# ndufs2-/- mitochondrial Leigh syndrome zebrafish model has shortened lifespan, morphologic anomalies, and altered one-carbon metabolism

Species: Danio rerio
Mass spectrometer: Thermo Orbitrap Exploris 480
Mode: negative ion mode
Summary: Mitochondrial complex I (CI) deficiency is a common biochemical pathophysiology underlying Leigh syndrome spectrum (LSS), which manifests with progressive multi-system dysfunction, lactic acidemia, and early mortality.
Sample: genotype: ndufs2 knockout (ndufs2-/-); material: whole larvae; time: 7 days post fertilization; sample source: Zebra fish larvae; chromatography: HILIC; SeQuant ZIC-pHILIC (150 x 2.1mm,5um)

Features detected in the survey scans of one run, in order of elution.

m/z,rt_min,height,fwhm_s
490.151,7.75,5.4e5,9
912.133,7.75,4.6e5,7
207.030,7.75,3.7e5,13
1037.148,7.75,3.5e5,7
240.074,7.75,2.9e5,7
324.112,7.75,2.5e5,13
162.983,7.75,2.4e5,24
257.240,7.75,2.1e5,11
144.031,7.75,1.7e5,29
150.068,7.75,1.3e5,48
146.059,7.77,2.2e6,6
292.059,7.77,1.5e6,13
323.039,7.77,1.3e6,11
365.136,7.77,9.5e5,11
270.077,7.77,8.7e5,9
377.090,7.77,8.5e5,16
341.110,7.77,7.1e5,11
377.086,7.77,5.8e5,17
308.033,7.77,5.0e5,11
188.068,7.77,4.0e5,7
665.070,7.77,3.8e5,10
352.122,7.77,3.1e5,17
271.229,7.77,2.9e5,23
187.109,7.77,2.7e5,14
177.041,7.77,2.5e5,13
391.082,7.77,2.2e5,7
171.067,7.77,2.2e5,29
129.014,7.77,1.9e5,33
199.002,7.77,1.7e5,10
171.020,7.77,1.6e5,13
929.411,7.77,1.6e5,19
357.112,7.77,1.3e5,9
109.041,7.80,2.2e6,6
291.132,7.80,1.6e6,9
808.173,7.80,1.3e6,7
181.039,7.80,1.3e6,9
698.080,7.80,1.2e6,10
227.066,7.80,1.1e6,11
329.088,7.80,8.4e5,9
101.072,7.80,7.2e5,7
337.090,7.80,6.6e5,10
125.036,7.80,6.4e5,11
379.137,7.80,6.3e5,10
218.995,7.80,5.6e5,7
487.179,7.80,5.3e5,9
793.173,7.80,5.2e5,9
183.036,7.80,4.6e5,9
541.052,7.80,4.5e5,11
928.910,7.80,3.8e5,11
84.046,7.80,3.4e5,10
934.115,7.80,3.3e5,10
285.272,7.80,3.1e5,17
131.091,7.80,2.8e5,46
578.029,7.80,2.3e5,10
408.012,7.80,1.7e5,10
242.221,7.80,1.5e5,11
203.021,7.82,1.5e6,9
809.101,7.82,8.2e5,10
720.062,7.82,6.5e5,9
319.079,7.82,6.3e5,10
205.018,7.82,4.9e5,10
825.074,7.82,3.2e5,10
174.089,7.82,2.9e5,10
176.057,7.82,2.2e5,24
350.103,7.82,2.1e5,9
275.055,7.82,1.9e5,16
201.077,7.82,1.8e5,14
913.136,7.82,1.8e5,10
110.036,7.82,1.8e5,10
130.023,7.82,1.8e5,40
221.025,7.82,1.7e5,13
687.052,7.82,1.6e5,6
269.015,7.82,1.6e5,7
167.044,7.84,7.9e5,13
576.032,7.84,6.4e5,11
830.155,7.84,4.0e5,9
257.079,7.84,3.2e5,10
156.998,7.84,2.7e5,16
166.030,7.84,2.7e5,9
348.088,7.84,2.6e5,6
451.127,7.84,2.5e5,21
736.036,7.84,2.3e5,7
371.108,7.84,2.2e5,10
446.098,7.84,1.9e5,11
229.084,7.84,1.7e5,11
124.002,7.84,1.5e5,31
319.028,7.84,1.4e5,10
97.041,7.84,1.3e5,9
156.030,7.84,1.3e5,19
403.556,7.87,2.2e6,13
808.121,7.87,1.5e6,10
403.070,7.87,9.3e5,24
305.046,7.87,9.0e5,17
403.019,7.87,8.5e5,10
411.110,7.87,8.2e5,9
203.068,7.87,5.3e5,13
562.037,7.87,2.6e5,7
105.020,7.87,2.3e5,31
226.993,7.87,2.2e5,7
185.082,7.87,2.1e5,106
150.035,7.87,1.8e5,11
227.104,7.87,1.7e5,7
309.172,7.87,1.6e5,16
547.121,7.87,1.5e5,7
235.997,7.87,1.5e5,17
385.008,7.89,1.1e6,9
95.025,7.89,3.9e5,39
372.117,7.89,3.3e5,7
421.158,7.89,3.2e5,9
123.020,7.89,3.1e5,17
232.083,7.89,3.1e5,13
331.073,7.89,2.4e5,23
257.240,7.89,2.3e5,16
197.077,7.89,1.7e5,30
161.094,7.89,1.4e5,6
194.032,7.91,2.1e6,7
146.066,7.91,2.0e6,10
147.030,7.91,1.2e6,17
113.036,7.91,1.1e6,10
114.020,7.91,6.3e5,9
299.026,7.91,4.0e5,14
319.048,7.91,3.7e5,6
302.137,7.91,2.9e5,10
244.131,7.91,2.4e5,9
230.998,7.91,2.2e5,21
224.060,7.91,2.0e5,9
262.094,7.91,2.0e5,10
210.932,7.91,1.8e5,6
384.012,7.91,1.5e5,14
404.559,7.91,1.5e5,11
216.052,7.91,1.4e5,16
200.050,7.94,1.8e6,6
294.030,7.94,1.7e6,11
264.055,7.94,1.5e6,6
111.009,7.94,1.4e6,17
346.056,7.94,1.4e6,4
112.988,7.94,1.2e6,14
359.074,7.94,9.1e5,10
259.094,7.94,7.9e5,10
395.084,7.94,7.7e5,10
172.958,7.94,6.7e5,20
325.116,7.94,5.0e5,10
228.010,7.94,3.8e5,14
96.009,7.94,3.6e5,26
347.026,7.94,3.6e5,26
323.074,7.94,3.4e5,6
299.098,7.94,3.3e5,9
248.042,7.94,3.2e5,6
182.032,7.94,3.1e5,9
305.064,7.94,2.5e5,11
83.014,7.94,2.5e5,29
235.131,7.94,2.4e5,11
218.031,7.94,2.0e5,27
189.077,7.94,1.9e5,13
377.003,7.94,1.8e5,9
282.110,7.94,1.7e5,7
87.045,7.94,1.2e5,10
121.030,7.96,1.6e6,11
254.016,7.96,1.5e6,9
308.073,7.96,1.3e6,4
272.089,7.96,9.1e5,4
233.031,7.96,8.1e5,14
307.068,7.96,7.3e5,9
145.015,7.96,6.6e5,17
102.020,7.96,5.2e5,20
236.005,7.96,3.8e5,13
236.060,7.96,3.5e5,9
811.116,7.96,3.1e5,11
116.047,7.96,3.0e5,10
384.099,7.96,2.9e5,9
249.056,7.96,2.8e5,9
309.110,7.96,2.7e5,16
216.016,7.96,2.7e5,16
278.044,7.96,2.3e5,6
153.030,7.96,1.9e5,19
135.032,7.96,1.9e5,90
214.049,7.99,1.5e6,4
275.089,7.99,1.1e6,11
386.078,7.99,1.0e6,11
686.101,7.99,8.9e5,11
300.040,7.99,8.6e5,11
161.057,7.99,7.1e5,10
222.135,7.99,6.2e5,24
211.002,7.99,3.6e5,7
702.075,7.99,3.0e5,10
470.062,7.99,2.2e5,9
227.000,7.99,2.1e5,11
163.025,7.99,2.0e5,11
264.110,7.99,1.9e5,10
475.056,7.99,1.7e5,10
767.220,7.99,1.7e5,7
383.048,7.99,1.4e5,7
87.009,8.01,1.6e6,16
101.025,8.01,1.2e6,74
453.074,8.01,4.7e5,10
189.005,8.01,3.3e5,11
356.977,8.01,3.2e5,10
385.063,8.01,2.7e5,10
433.088,8.01,2.5e5,11
190.036,8.01,2.4e5,27
